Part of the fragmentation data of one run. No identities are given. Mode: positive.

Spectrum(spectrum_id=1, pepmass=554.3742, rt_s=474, peakList={
    133.0930: 26,
    495.3428: 40,
    510.3447: 27,
    517.3301: 171,
    518.3342: 60,
    551.3785: 75,
    552.3666: 36,
    554.3720: 999
})

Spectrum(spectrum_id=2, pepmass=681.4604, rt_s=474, peakList={
    337.1036: 65,
    353.2676: 243,
    354.2759: 40,
    365.1361: 71,
    647.4114: 62,
    678.4891: 85,
    679.4414: 153,
    681.4583: 999
})

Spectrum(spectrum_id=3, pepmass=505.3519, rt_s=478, peakList={
    111.0409: 17,
    128.0465: 12,
    225.1117: 19,
    337.1684: 13,
    377.1968: 12,
    463.3080: 12,
    502.3813: 123,
    503.3413: 26,
    503.3842: 35,
    505.3517: 999
})

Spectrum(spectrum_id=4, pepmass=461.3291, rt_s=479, peakList={
    145.1021: 20,
    173.0971: 20,
    383.3095: 21,
    458.3578: 122,
    459.2917: 49,
    459.3542: 32,
    461.3271: 999
})

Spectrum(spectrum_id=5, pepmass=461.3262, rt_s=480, peakList={
    95.0849: 27,
    175.1473: 34,
    343.2287: 34,
    383.3122: 27,
    422.3519: 61,
    423.3466: 33,
    440.3679: 28,
    458.3538: 125,
    459.3548: 49,
    461.3261: 999
})

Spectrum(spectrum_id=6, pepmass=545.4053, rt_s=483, peakList={
    115.0737: 24,
    171.0645: 11,
    465.3425: 14,
    479.3439: 18,
    542.3412: 13,
    543.3253: 12,
    543.3807: 32,
    545.4042: 999
})

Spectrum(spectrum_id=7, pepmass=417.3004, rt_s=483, peakList={
    107.0844: 74,
    145.1003: 57,
    169.1042: 49,
    251.0527: 53,
    379.3422: 49,
    414.3321: 96,
    415.3275: 139,
    417.3004: 999
})

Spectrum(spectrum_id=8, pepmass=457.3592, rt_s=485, peakList={
    95.0831: 35,
    121.0992: 48,
    159.1183: 42,
    161.1348: 29,
    173.1324: 31,
    187.1485: 32,
    189.1641: 37,
    421.3448: 40,
    455.3530: 40,
    457.3536: 999
})

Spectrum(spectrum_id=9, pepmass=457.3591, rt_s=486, peakList={
    95.0855: 26,
    109.1026: 30,
    121.1026: 41,
    135.1176: 35,
    137.1298: 37,
    189.1655: 27,
    287.2339: 25,
    369.3080: 26,
    439.3158: 50,
    457.3557: 999
})

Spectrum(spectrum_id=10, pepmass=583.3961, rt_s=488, peakList={
    128.9532: 24,
    185.1324: 18,
    365.1375: 25,
    399.3075: 21,
    580.3865: 27,
    581.3475: 29,
    581.4055: 46,
    583.3935: 999
})

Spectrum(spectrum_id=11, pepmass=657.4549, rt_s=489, peakList={
    259.1711: 39,
    267.1235: 120,
    323.1892: 136,
    324.1906: 36,
    415.1763: 66,
    433.1897: 48,
    471.2407: 51,
    527.3049: 46,
    655.4407: 103,
    657.4580: 999
})

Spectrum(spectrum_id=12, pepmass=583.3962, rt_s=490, peakList={
    399.3026: 20,
    580.3824: 23,
    581.3641: 33,
    581.4062: 35,
    583.3938: 999
})

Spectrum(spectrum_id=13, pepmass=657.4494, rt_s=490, peakList={
    163.1136: 125,
    267.1236: 675,
    323.1864: 669,
    324.1880: 127,
    415.1797: 137,
    433.1823: 123,
    471.2385: 150,
    527.3002: 127,
    655.4419: 180,
    657.4587: 999
})

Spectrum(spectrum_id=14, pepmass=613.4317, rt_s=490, peakList={
    135.1154: 19,
    157.1030: 21,
    393.3554: 18,
    610.3387: 86,
    610.3879: 31,
    610.4199: 56,
    610.8979: 18,
    611.3510: 41,
    611.4117: 178,
    613.4318: 999
})

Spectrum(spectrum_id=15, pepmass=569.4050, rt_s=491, peakList={
    566.3887: 22,
    567.3159: 21,
    567.3499: 24,
    567.3873: 93,
    569.4036: 999
})

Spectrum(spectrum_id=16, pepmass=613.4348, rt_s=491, peakList={
    283.2619: 27,
    351.1473: 37,
    610.3423: 105,
    610.4141: 38,
    611.3472: 52,
    611.4229: 100,
    613.4308: 999
})

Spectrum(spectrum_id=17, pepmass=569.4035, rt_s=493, peakList={
    567.3164: 21,
    567.3873: 147,
    569.4037: 999
})

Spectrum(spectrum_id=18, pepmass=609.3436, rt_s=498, peakList={
    607.3250: 246,
    607.4134: 325,
    609.3457: 999
})

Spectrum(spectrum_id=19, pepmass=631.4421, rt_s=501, peakList={
    319.2274: 34,
    321.2413: 29,
    336.2157: 29,
    505.2888: 32,
    628.4451: 137,
    628.9144: 41,
    629.4152: 92,
    629.4614: 133,
    629.9001: 30,
    631.4440: 999
})

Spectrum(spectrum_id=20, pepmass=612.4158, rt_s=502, peakList={
    266.1172: 18,
    283.2576: 17,
    317.1722: 47,
    609.3403: 435,
    609.4423: 20,
    610.3473: 205,
    610.4730: 20,
    612.4161: 999
})

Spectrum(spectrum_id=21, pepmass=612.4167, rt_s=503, peakList={
    129.0141: 33,
    259.0312: 31,
    317.1755: 83,
    337.1095: 38,
    609.3419: 389,
    609.4242: 49,
    609.4708: 76,
    610.3430: 240,
    610.4743: 30,
    612.4151: 999
})

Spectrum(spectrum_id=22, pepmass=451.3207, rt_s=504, peakList={
    95.0861: 24,
    173.1336: 27,
    201.1284: 24,
    217.1606: 25,
    407.3443: 23,
    433.3052: 25,
    434.3158: 36,
    437.3545: 22,
    449.3054: 33,
    451.3196: 999
})

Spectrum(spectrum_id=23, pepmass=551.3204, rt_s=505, peakList={
    421.1849: 20,
    449.2507: 114,
    450.2561: 29,
    451.2635: 57,
    477.2473: 95,
    478.2523: 26,
    495.2567: 41,
    519.3073: 26,
    549.3089: 25,
    551.3213: 999
})

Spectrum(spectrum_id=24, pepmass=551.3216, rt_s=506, peakList={
    449.2536: 116,
    450.2551: 30,
    451.2693: 80,
    477.2463: 96,
    478.2524: 42,
    495.2596: 65,
    519.3041: 57,
    549.2972: 44,
    549.3864: 20,
    551.3221: 999
})

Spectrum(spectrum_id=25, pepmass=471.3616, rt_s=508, peakList={
    95.0858: 68,
    107.0838: 55,
    109.1032: 86,
    119.0855: 55,
    121.1014: 86,
    123.1165: 85,
    203.1794: 78,
    217.1944: 104,
    425.3419: 100,
    471.3680: 999
})

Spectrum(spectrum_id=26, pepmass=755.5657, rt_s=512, peakList={
    752.5268: 36,
    753.5214: 53,
    755.5690: 999
})

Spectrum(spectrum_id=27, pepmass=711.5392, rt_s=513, peakList={
    708.5164: 34,
    709.3875: 37,
    709.4550: 127,
    709.5018: 102,
    711.5398: 999
})

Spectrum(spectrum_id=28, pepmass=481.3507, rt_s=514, peakList={
    478.3345: 43,
    479.3692: 66,
    481.3517: 999
})

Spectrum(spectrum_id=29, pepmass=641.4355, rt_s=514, peakList={
    305.1595: 50,
    638.4085: 25,
    638.4693: 18,
    638.8618: 19,
    638.9225: 19,
    639.3179: 37,
    639.3931: 23,
    639.4474: 46,
    641.4395: 999
})

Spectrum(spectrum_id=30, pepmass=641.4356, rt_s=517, peakList={
    144.0769: 11,
    184.8915: 10,
    305.1577: 12,
    306.1589: 11,
    345.2106: 10,
    638.4275: 25,
    639.3075: 16,
    639.3786: 12,
    639.4207: 16,
    641.4365: 999
})

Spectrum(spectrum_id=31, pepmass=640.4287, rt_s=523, peakList={
    305.1533: 76,
    637.4318: 132,
    637.4994: 166,
    638.4489: 87,
    638.4983: 87,
    640.4299: 999
})

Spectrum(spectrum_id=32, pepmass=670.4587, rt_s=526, peakList={
    667.4949: 51,
    668.3757: 34,
    668.4472: 31,
    668.5289: 29,
    670.4579: 999
})

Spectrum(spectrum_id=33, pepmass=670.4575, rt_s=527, peakList={
    667.4154: 18,
    667.5059: 29,
    667.7496: 22,
    667.9590: 25,
    668.5157: 20,
    670.4576: 999
})

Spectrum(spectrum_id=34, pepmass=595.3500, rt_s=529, peakList={
    399.3100: 15,
    465.2104: 40,
    493.2702: 17,
    517.3458: 13,
    539.2877: 102,
    540.2864: 32,
    593.4111: 19,
    595.3481: 999
})

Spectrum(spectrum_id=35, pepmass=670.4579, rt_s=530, peakList={
    133.0892: 8,
    407.2060: 63,
    408.2163: 8,
    663.1371: 8,
    667.4101: 16,
    667.4988: 16,
    668.5142: 12,
    668.7555: 8,
    670.4578: 999
})

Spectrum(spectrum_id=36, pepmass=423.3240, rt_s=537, peakList={
    80.9482: 42,
    423.3242: 999
})

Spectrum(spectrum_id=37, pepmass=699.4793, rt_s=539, peakList={
    80.9490: 16,
    380.2460: 15,
    438.2957: 18,
    467.3103: 34,
    496.3327: 22,
    525.3487: 17,
    696.9521: 17,
    697.4538: 21,
    697.5007: 34,
    699.4792: 999
})

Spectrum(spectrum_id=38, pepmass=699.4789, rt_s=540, peakList={
    184.8890: 8,
    438.2901: 9,
    467.3041: 9,
    696.4646: 10,
    697.4646: 11,
    697.5228: 10,
    699.4784: 999
})

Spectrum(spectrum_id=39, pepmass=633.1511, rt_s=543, peakList={
    223.0632: 30,
    224.0621: 13,
    225.0613: 14,
    285.0065: 11,
    301.0605: 11,
    357.0677: 32,
    431.0849: 11,
    630.4659: 12,
    631.4349: 11,
    633.1509: 999
})

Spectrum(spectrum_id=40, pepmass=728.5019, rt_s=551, peakList={
    184.8843: 14,
    284.8118: 14,
    724.9707: 60,
    725.4888: 43,
    725.5479: 16,
    725.8522: 14,
    726.1633: 19,
    726.4478: 19,
    728.4971: 999
})

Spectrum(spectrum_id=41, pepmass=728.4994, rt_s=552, peakList={
    337.1048: 15,
    561.3710: 9,
    706.8220: 8,
    724.9745: 14,
    725.5104: 25,
    725.8284: 15,
    726.5097: 17,
    726.5582: 11,
    726.8430: 9,
    728.4990: 999
})

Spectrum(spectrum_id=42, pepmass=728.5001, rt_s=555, peakList={
    337.1041: 120,
    338.1100: 20,
    389.2458: 5,
    413.2733: 7,
    725.5002: 17,
    725.5494: 8,
    725.8230: 8,
    726.1685: 6,
    726.5134: 11,
    728.4997: 999
})

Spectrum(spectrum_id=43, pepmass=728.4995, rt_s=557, peakList={
    117.0929: 9,
    284.8123: 8,
    337.1059: 24,
    423.3602: 7,
    725.4972: 22,
    725.5552: 11,
    725.8232: 12,
    726.1638: 8,
    726.5491: 5,
    728.4993: 999
})

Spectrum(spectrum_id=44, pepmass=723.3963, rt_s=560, peakList={
    337.1070: 91,
    611.2714: 118,
    667.3359: 143,
    723.3916: 999
})

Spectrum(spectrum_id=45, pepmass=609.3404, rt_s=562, peakList={
    184.8906: 21,
    606.4457: 20,
    607.3244: 243,
    607.4329: 31,
    609.3414: 999
})

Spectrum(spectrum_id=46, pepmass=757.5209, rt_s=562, peakList={
    755.5389: 34,
    757.5214: 999
})

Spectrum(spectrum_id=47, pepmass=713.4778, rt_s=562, peakList={
    115.0754: 67,
    337.1141: 78,
    387.2425: 74,
    447.2957: 53,
    690.4854: 85,
    711.5581: 123,
    713.4745: 999
})

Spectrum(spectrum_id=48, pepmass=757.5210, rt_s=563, peakList={
    755.5369: 13,
    757.5209: 999
})

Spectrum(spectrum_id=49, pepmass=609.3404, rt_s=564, peakList={
    606.4313: 41,
    607.3298: 215,
    609.3425: 999
})

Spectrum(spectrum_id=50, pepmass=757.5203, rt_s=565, peakList={
    337.1040: 6,
    457.3181: 9,
    621.4153: 6,
    755.5567: 13,
    757.5208: 999
})

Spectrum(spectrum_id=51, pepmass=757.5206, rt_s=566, peakList={
    755.5667: 6,
    757.5195: 999
})

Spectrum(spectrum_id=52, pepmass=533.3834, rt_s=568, peakList={
    80.9491: 23,
    318.7939: 55,
    336.8035: 33,
    381.7986: 27,
    408.7898: 30,
    531.3872: 130,
    533.3819: 999
})

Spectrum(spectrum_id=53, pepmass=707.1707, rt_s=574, peakList={
    117.0914: 11,
    223.0630: 21,
    285.0147: 11,
    299.0605: 14,
    355.0690: 16,
    356.0692: 20,
    357.0672: 25,
    360.0226: 12,
    365.1364: 16,
    707.1700: 999
})

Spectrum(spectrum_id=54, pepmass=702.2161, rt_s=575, peakList={
    223.0624: 180,
    281.0519: 362,
    285.0117: 235,
    299.0628: 367,
    355.0712: 999,
    356.0687: 324,
    357.0670: 183,
    359.0272: 209,
    371.1041: 182,
    429.0854: 185
})

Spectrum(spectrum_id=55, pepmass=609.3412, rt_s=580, peakList={
    191.1783: 43,
    241.1893: 24,
    367.3047: 28,
    405.3509: 37,
    423.3644: 636,
    424.3700: 194,
    607.3222: 334,
    607.4444: 27,
    607.5038: 23,
    609.3420: 999
})

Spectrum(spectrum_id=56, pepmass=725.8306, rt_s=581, peakList={
    337.1102: 21,
    723.5410: 31,
    725.8333: 999
})

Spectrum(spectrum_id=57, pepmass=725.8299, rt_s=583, peakList={
    337.1058: 23,
    496.3286: 20,
    686.4460: 27,
    723.9901: 25,
    725.8314: 999
})

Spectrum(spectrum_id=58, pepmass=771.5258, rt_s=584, peakList={
    108.0868: 71,
    175.1309: 63,
    387.2384: 69,
    389.2518: 103,
    445.2805: 76,
    447.2913: 86,
    505.3307: 66,
    621.4233: 65,
    769.5922: 77,
    771.5175: 999
})

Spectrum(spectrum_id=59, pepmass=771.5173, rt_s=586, peakList={
    81.0318: 50,
    117.0901: 65,
    390.2587: 38,
    447.2838: 41,
    748.5172: 50,
    749.0177: 65,
    771.5149: 999
})

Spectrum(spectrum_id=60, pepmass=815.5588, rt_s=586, peakList={
    337.1056: 27,
    815.5641: 999
})

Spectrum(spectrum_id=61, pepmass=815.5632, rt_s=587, peakList={
    337.1132: 19,
    815.5612: 999
})

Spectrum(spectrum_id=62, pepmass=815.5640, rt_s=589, peakList={
    337.0987: 6,
    621.4315: 9,
    815.5615: 999
})

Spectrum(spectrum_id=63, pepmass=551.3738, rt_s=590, peakList={
    203.0946: 124,
    298.3490: 160,
    548.6217: 153,
    551.3740: 999
})

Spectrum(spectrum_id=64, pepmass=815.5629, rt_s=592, peakList={
    814.5549: 94,
    815.0574: 85,
    815.5620: 999
})

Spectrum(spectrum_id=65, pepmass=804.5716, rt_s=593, peakList={
    117.0910: 650,
    175.1342: 484,
    389.2515: 804,
    447.2938: 999,
    505.3365: 842,
    563.3792: 821,
    621.4202: 531,
    679.4614: 541,
    737.5035: 408,
    795.5464: 370
})

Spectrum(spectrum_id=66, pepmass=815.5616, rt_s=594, peakList={
    813.5567: 6,
    815.5621: 999
})

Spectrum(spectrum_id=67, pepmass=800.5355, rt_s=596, peakList={
    117.0919: 148,
    157.1034: 135,
    389.2531: 171,
    447.2967: 245,
    505.3374: 229,
    563.3765: 353,
    621.4142: 200,
    679.4603: 149,
    795.5456: 176,
    800.5368: 999
})

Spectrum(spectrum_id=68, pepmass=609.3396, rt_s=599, peakList={
    607.3231: 314,
    609.3390: 999
})

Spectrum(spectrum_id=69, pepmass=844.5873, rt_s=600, peakList={
    190.9035: 16,
    679.4753: 19,
    844.5834: 999
})

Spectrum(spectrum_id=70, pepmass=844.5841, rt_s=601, peakList={
    117.9597: 12,
    365.1301: 12,
    844.5817: 999
})

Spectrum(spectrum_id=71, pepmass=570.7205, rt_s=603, peakList={
    174.0745: 82,
    203.0988: 41,
    570.7134: 999
})

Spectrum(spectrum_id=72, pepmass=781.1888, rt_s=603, peakList={
    223.0638: 31,
    281.0508: 24,
    300.0646: 21,
    355.0700: 41,
    356.0714: 42,
    357.0700: 37,
    360.0306: 17,
    371.1004: 27,
    373.1023: 22,
    781.1874: 999
})

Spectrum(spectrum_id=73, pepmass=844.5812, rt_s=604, peakList={
    337.1104: 5,
    844.5829: 999
})

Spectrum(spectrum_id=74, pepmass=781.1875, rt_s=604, peakList={
    223.0631: 42,
    286.0101: 39,
    299.0612: 33,
    355.0718: 86,
    356.0692: 72,
    357.0681: 61,
    359.0289: 32,
    431.0856: 40,
    725.8326: 31,
    781.1898: 999
})

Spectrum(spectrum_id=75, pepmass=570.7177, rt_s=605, peakList={
    80.9460: 30,
    570.7162: 999
})

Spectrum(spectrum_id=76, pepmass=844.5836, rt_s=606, peakList={
    175.1339: 5,
    844.5828: 999
})

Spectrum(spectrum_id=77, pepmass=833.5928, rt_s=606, peakList={
    117.0903: 762,
    157.1030: 381,
    175.1317: 500,
    389.2522: 685,
    447.2938: 999,
    505.3369: 803,
    563.3766: 653,
    621.4203: 588,
    679.4579: 611,
    737.5071: 522
})

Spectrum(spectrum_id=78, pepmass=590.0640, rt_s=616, peakList={
    119.9563: 42,
    177.1278: 51,
    249.0637: 31,
    337.1127: 29,
    560.0160: 36,
    588.5588: 34,
    590.0661: 999
})

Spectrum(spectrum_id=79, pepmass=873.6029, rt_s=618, peakList={
    190.9079: 5,
    563.3774: 5,
    873.6039: 999
})

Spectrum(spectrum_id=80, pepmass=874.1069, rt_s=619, peakList={
    190.9044: 11,
    313.1951: 5,
    622.4257: 5,
    872.5929: 72,
    874.1068: 999
})

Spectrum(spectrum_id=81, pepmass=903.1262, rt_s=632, peakList={
    69.0450: 29,
    621.4080: 10,
    900.6549: 9,
    901.6145: 82,
    903.1272: 999
})

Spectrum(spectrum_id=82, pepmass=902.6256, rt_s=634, peakList={
    117.0924: 17,
    186.1245: 9,
    215.1431: 12,
    865.0357: 9,
    902.6252: 999
})

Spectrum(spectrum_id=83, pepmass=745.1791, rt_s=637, peakList={
    115.9632: 19,
    496.3300: 28,
    720.4343: 18,
    745.1773: 999
})

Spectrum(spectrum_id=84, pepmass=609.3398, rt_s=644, peakList={
    115.9646: 34,
    117.0894: 20,
    117.9580: 32,
    133.9736: 18,
    223.0634: 22,
    355.0695: 22,
    607.3240: 336,
    609.3414: 999
})

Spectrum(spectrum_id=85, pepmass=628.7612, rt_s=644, peakList={
    117.9631: 26,
    155.0763: 31,
    175.1311: 22,
    249.0606: 34,
    355.0701: 59,
    389.2493: 26,
    447.2864: 21,
    626.0484: 22,
    628.7579: 999
})

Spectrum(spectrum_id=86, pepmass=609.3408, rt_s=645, peakList={
    87.0459: 27,
    115.0748: 37,
    115.9639: 35,
    117.0907: 50,
    117.9597: 34,
    157.1195: 27,
    158.9873: 22,
    355.0722: 40,
    607.3276: 314,
    609.3409: 999
})

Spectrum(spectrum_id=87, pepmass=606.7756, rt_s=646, peakList={
    87.0443: 999,
    99.0809: 362,
    115.0737: 486,
    115.9642: 820,
    117.0903: 609,
    117.9601: 664,
    133.9737: 399,
    175.1319: 775,
    233.1725: 371,
    251.1837: 445
})

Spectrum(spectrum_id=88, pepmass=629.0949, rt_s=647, peakList={
    117.9607: 12,
    203.0971: 11,
    249.0617: 16,
    281.0450: 9,
    313.2029: 9,
    355.0696: 30,
    447.2924: 13,
    505.3330: 10,
    563.3588: 10,
    629.0938: 999
})

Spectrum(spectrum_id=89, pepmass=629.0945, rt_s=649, peakList={
    115.9648: 16,
    174.0739: 13,
    203.0933: 21,
    204.0947: 12,
    247.0475: 17,
    285.0076: 14,
    355.0645: 15,
    447.2961: 20,
    563.3813: 13,
    629.0952: 999
})

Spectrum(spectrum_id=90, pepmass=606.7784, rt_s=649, peakList={
    87.0437: 370,
    99.0803: 299,
    115.0771: 355,
    115.9623: 577,
    117.0907: 999,
    117.9608: 269,
    119.9540: 297,
    175.1301: 465,
    603.4487: 209
})

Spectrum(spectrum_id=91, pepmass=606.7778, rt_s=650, peakList={
    87.0426: 592,
    99.0810: 415,
    108.0844: 752,
    115.9628: 501,
    117.0892: 952,
    117.9600: 999,
    157.1228: 666,
    175.1336: 408
})

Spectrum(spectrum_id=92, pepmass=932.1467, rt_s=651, peakList={
    117.9564: 17,
    932.1462: 999
})

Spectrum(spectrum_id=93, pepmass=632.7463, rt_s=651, peakList={
    117.9603: 36,
    174.0729: 45,
    232.1155: 41,
    505.3400: 34,
    621.4219: 49,
    629.0963: 281,
    629.4282: 999,
    629.7596: 527,
    630.0988: 158,
    630.4296: 60
})

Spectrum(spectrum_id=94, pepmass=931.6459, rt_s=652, peakList={
    119.9562: 19,
    447.2845: 18,
    931.6465: 999
})

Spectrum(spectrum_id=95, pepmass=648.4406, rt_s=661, peakList={
    115.9614: 24,
    117.9585: 15,
    207.0996: 11,
    233.1127: 18,
    262.1311: 12,
    337.1043: 82,
    389.2558: 15,
    505.3283: 11,
    563.3790: 15,
    648.4429: 999
})

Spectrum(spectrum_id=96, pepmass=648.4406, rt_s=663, peakList={
    115.9635: 32,
    117.0931: 13,
    117.9578: 21,
    177.1265: 13,
    337.1046: 56,
    338.1095: 13,
    447.2974: 13,
    505.3374: 13,
    621.4185: 18,
    648.4406: 999
})

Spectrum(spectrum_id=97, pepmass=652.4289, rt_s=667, peakList={
    115.9651: 76,
    117.9580: 97,
    337.1056: 275,
    621.4158: 77,
    648.4486: 121,
    648.7753: 526,
    649.1095: 999,
    649.4432: 426,
    649.7800: 109,
    650.1160: 68
})

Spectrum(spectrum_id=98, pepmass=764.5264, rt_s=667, peakList={
    117.9609: 29,
    764.5252: 999
})

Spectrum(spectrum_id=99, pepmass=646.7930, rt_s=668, peakList={
    115.9644: 999,
    232.1113: 792,
    331.2097: 594,
    337.1075: 912,
    389.2507: 685,
    438.2900: 627,
    447.2919: 835,
    563.3824: 603,
    621.4139: 787,
    622.4348: 695
})

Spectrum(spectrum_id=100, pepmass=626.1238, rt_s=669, peakList={
    476.9998: 20,
    477.9900: 28,
    478.9941: 39,
    540.0054: 35,
    541.0093: 111,
    542.0118: 29,
    559.0229: 38,
    622.0266: 66,
    623.0327: 999,
    624.0334: 263
})

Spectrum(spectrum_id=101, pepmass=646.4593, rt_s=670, peakList={
    115.9644: 794,
    117.9589: 350,
    119.9554: 362,
    175.1325: 345,
    232.1110: 337,
    331.2073: 567,
    337.1015: 999,
    447.2954: 592,
    467.3049: 547,
    611.7321: 452
})

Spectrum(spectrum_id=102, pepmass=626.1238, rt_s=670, peakList={
    394.9734: 22,
    477.9889: 26,
    478.9946: 35,
    540.0010: 29,
    541.0088: 118,
    559.0212: 40,
    622.0301: 73,
    623.0327: 999,
    624.0347: 258
})

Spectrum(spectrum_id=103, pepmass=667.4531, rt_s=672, peakList={
    115.9635: 108,
    117.9571: 94,
    225.0398: 69,
    648.1143: 141,
    648.4415: 94,
    664.4758: 110,
    667.4525: 999
})

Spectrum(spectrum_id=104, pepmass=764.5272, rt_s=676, peakList={
    117.9590: 15,
    337.0997: 11,
    496.3204: 17,
    525.3477: 10,
    612.4184: 17,
    761.1802: 12,
    764.5247: 999
})

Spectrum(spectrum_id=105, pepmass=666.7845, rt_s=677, peakList={
    115.9610: 121,
    117.9583: 165,
    663.4598: 150,
    664.4775: 121,
    666.7864: 999
})

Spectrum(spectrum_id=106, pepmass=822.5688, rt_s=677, peakList={
    764.1921: 142,
    764.5338: 93,
    764.8596: 123,
    822.5677: 999
})

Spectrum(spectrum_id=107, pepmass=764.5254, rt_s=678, peakList={
    117.9594: 11,
    389.2552: 14,
    408.2632: 8,
    438.2855: 9,
    667.7877: 12,
    760.8517: 9,
    764.5262: 999
})

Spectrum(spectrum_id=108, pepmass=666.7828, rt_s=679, peakList={
    115.9647: 213,
    117.0890: 101,
    117.9571: 122,
    266.9919: 87,
    342.2227: 95,
    396.9688: 81,
    662.8495: 82,
    663.4657: 223,
    664.4707: 134,
    666.7816: 999
})

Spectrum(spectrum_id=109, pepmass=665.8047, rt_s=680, peakList={
    129.9886: 200,
    175.1314: 196,
    380.2434: 247,
    389.2506: 299,
    438.7898: 307,
    496.3311: 198,
    497.3332: 204,
    525.3552: 225,
    662.7975: 231,
    663.4664: 999
})

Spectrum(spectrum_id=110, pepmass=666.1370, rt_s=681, peakList={
    365.1347: 659,
    389.2514: 783,
    438.2959: 488,
    447.2966: 670,
    467.3121: 568,
    621.4192: 636,
    652.5969: 562,
    655.3058: 471,
    663.4665: 937,
    664.4674: 999
})

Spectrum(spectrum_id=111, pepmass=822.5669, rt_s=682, peakList={
    764.1762: 87,
    764.5210: 123,
    764.8616: 105,
    765.1999: 55,
    822.5673: 999
})

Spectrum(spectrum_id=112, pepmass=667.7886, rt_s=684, peakList={
    666.7806: 7,
    667.1169: 11,
    667.4551: 948,
    667.6685: 6,
    667.7891: 999,
    667.9039: 5,
    667.9544: 6,
    668.1233: 644
})

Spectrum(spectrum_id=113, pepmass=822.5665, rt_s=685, peakList={
    115.9636: 44,
    184.8898: 37,
    240.9629: 38,
    667.7850: 34,
    764.1840: 63,
    764.5282: 63,
    764.8584: 81,
    765.1993: 71,
    765.5214: 58,
    822.5684: 999
})

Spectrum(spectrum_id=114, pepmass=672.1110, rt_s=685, peakList={
    90.9734: 41,
    666.4454: 36,
    667.7954: 119,
    668.1258: 174,
    668.4574: 829,
    668.7906: 999,
    669.1249: 383,
    669.4590: 128,
    672.1149: 33
})

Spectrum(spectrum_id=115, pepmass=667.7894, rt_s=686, peakList={
    496.2733: 6,
    667.7888: 999
})

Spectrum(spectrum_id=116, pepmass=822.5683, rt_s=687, peakList={
    218.9161: 46,
    667.4580: 39,
    667.7794: 49,
    685.4388: 94,
    686.4391: 83,
    764.1939: 94,
    764.5258: 35,
    764.8643: 81,
    765.1879: 41,
    822.5655: 999
})

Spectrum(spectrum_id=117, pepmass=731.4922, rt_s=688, peakList={
    69.0444: 109,
    90.9765: 45,
    129.9850: 32,
    551.3301: 44,
    667.7938: 35,
    686.4437: 193,
    687.4434: 999,
    688.4465: 145,
    689.4453: 57,
    691.9142: 34
})

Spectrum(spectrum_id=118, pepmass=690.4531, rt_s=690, peakList={
    667.4523: 545,
    667.7848: 394,
    668.1193: 404,
    668.4523: 179,
    686.8022: 406,
    687.1344: 563,
    687.4690: 999,
    687.7970: 273,
    688.1292: 112,
    688.4517: 119
})

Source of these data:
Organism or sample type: Homo sapiens
MS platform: maXis
Study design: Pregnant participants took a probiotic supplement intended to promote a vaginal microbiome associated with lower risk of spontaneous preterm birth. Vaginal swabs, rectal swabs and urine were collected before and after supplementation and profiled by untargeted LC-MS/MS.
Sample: treatment: before probiotic supplement; material: rectal swab; clinical group: pregnant; method: C18 RP-UHPLC, positive, Bruker maXis Impact
Study: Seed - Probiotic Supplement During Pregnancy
